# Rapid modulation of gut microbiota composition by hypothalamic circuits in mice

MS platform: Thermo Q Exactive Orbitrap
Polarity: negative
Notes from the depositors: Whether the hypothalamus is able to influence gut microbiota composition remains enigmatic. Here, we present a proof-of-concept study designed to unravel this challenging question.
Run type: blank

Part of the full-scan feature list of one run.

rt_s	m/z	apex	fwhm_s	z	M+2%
1849	146.9479	3.3e4	45	-	-
1849	68.0142	3.3e4	123	-	-
1849	127.0526	2.6e4	29	-	-
1849	333.7997	2.6e4	23	-	-
1852	99.9630	2.8e4	48	-	-
1852	154.8699	2.7e4	49	-	-
1852	91.0227	2.3e4	42	-	-
1852	120.9292	2.3e4	13	-	-
1855	137.0003	4.7e4	39	-	-
1855	211.8860	2.9e4	113	-	-
1855	229.0895	2.9e4	36	-	-
1859	84.9392	3.4e4	71	-	-
1859	129.0319	3.4e4	48	-	-
1859	204.9146	2.9e4	52	-	-
1859	164.0114	2.7e4	52	-	-
1859	124.8923	2.5e4	39	-	-
1862	183.0578	5.2e4	45	-	-
1862	228.9010	4.8e4	129	-	-
1862	102.9497	2.8e4	26	-	-
1862	113.0257	2.7e4	42	-	-
1862	112.0054	2.5e4	94	-	-
1865	157.9323	3.9e4	181	-	-
1865	178.9212	2.9e4	36	-	-
1865	137.8931	2.8e4	13	-	-
1865	200.0322	2.8e4	45	-	-
1865	71.0139	2.6e4	23	-	-
1868	90.9810	1.4e5	36	-	-
1868	223.8400	3.7e4	97	-	-
1868	123.9356	2.9e4	32	-	-
1872	140.9873	1.5e5	13	-	-
1875	263.8911	3.2e4	45	-	-
1875	275.9056	2.7e4	32	-	-
1878	137.0004	5.7e4	32	-	-
1878	222.8963	2.2e4	29	-	-
1881	91.0274	1.5e5	78	-	-
1881	142.9827	8.1e4	32	-	-
1881	166.8375	3.9e4	84	-	-
1881	229.9164	3.4e4	71	-	-
1881	101.0255	3.2e4	26	-	-
1881	166.0268	3.1e4	32	-	-
1881	86.9973	3.0e4	23	-	-
1881	122.9771	2.9e4	81	-	-
1885	140.9873	1.1e5	32	-	-
1885	191.8594	8.1e4	26	-	-
1885	229.0130	5.3e4	81	-	-
1885	267.0209	3.2e4	49	-	-
1888	146.9289	3.4e4	107	-	-
1888	84.9392	3.2e4	45	-	-
1888	182.9702	3.2e4	52	-	-
1888	90.9919	3.1e4	52	-	-
1888	164.0113	2.3e4	19	-	-
1891	164.9950	3.7e4	55	-	-
1891	90.9867	3.5e4	42	-	-
1891	165.8380	2.9e4	26	-	-
1891	183.0111	2.9e4	32	-	-
1891	181.9482	2.5e4	26	-	-
1891	225.0361	2.2e4	19	-	-
1891	117.0571	2.2e4	26	-	-
1894	94.0165	2.5e4	49	-	-
1894	143.8692	2.2e4	26	-	-
1894	137.8930	2.2e4	26	-	-
1898	222.8961	2.4e4	19	-	-
1898	128.9955	2.3e4	26	-	-
1901	90.9814	1.5e5	23	-	-
1901	155.0110	3.4e4	103	-	-
1901	137.0116	3.3e4	91	-	-
1901	174.9347	3.0e4	19	-	-
1901	120.9026	2.9e4	65	-	-
1904	162.9149	4.1e4	104	-	-
1904	137.9063	3.6e4	29	-	-
1904	348.8691	3.3e4	29	-	-
1904	99.9630	3.1e4	71	-	-
1910	121.0420	2.8e4	39	-	-
1910	98.9728	2.7e4	29	-	-
1910	181.9006	2.5e4	23	-	-
1914	134.8985	3.1e4	23	-	-
1914	178.8435	2.6e4	23	-	-
1917	145.9278	3.6e4	100	-	-
1917	204.9143	3.2e4	32	-	-
1917	129.0319	3.1e4	29	-	-
1917	188.9336	3.1e4	68	-	-
1917	245.9026	2.5e4	42	-	-
1917	168.8333	2.4e4	26	-	-
1917	237.8613	2.3e4	42	-	-
1920	61.9862	7.4e4	45	-	-
1920	126.0322	4.2e4	26	-	-
1920	207.9884	3.5e4	62	-	-
1920	174.0028	1.9e4	19	-	-
1923	188.0107	3.9e4	130	-	-
1923	424.1772	3.1e4	49	-	-
1923	419.0115	2.9e4	39	-	-
1923	259.8229	2.8e4	19	-	-
1923	276.9706	2.6e4	16	-	-
1923	134.9770	2.2e4	32	-	-
1927	138.8913	2.2e4	19	-	-
1927	177.9140	2.1e4	13	-	-
1930	112.9795	2.2e4	16	-	-
1930	222.9030	2.1e4	52	-	-
1933	140.9873	1.1e5	29	-	-
1933	189.0418	2.5e4	39	-	-
1936	153.9011	3.2e4	49	-	-
1936	100.0049	3.1e4	62	-	-
1940	174.9345	1.8e4	33	-	-
1943	183.0549	6.8e4	249	-	-
1943	191.1083	3.6e4	49	-	-
1943	92.0107	3.6e4	29	-	-
1943	170.0551	3.5e4	55	-	-
1943	179.0218	2.5e4	33	-	-
1946	147.9713	3.3e4	29	-	-
1946	129.0319	2.8e4	33	-	-
1950	191.8594	6.8e4	29	-	-
1950	325.8624	2.9e4	26	-	-
1953	239.9033	3.0e4	26	-	-
1953	186.9344	2.5e4	26	-	-
1959	150.0319	2.9e4	23	-	-
1962	123.9357	3.1e4	59	-	-
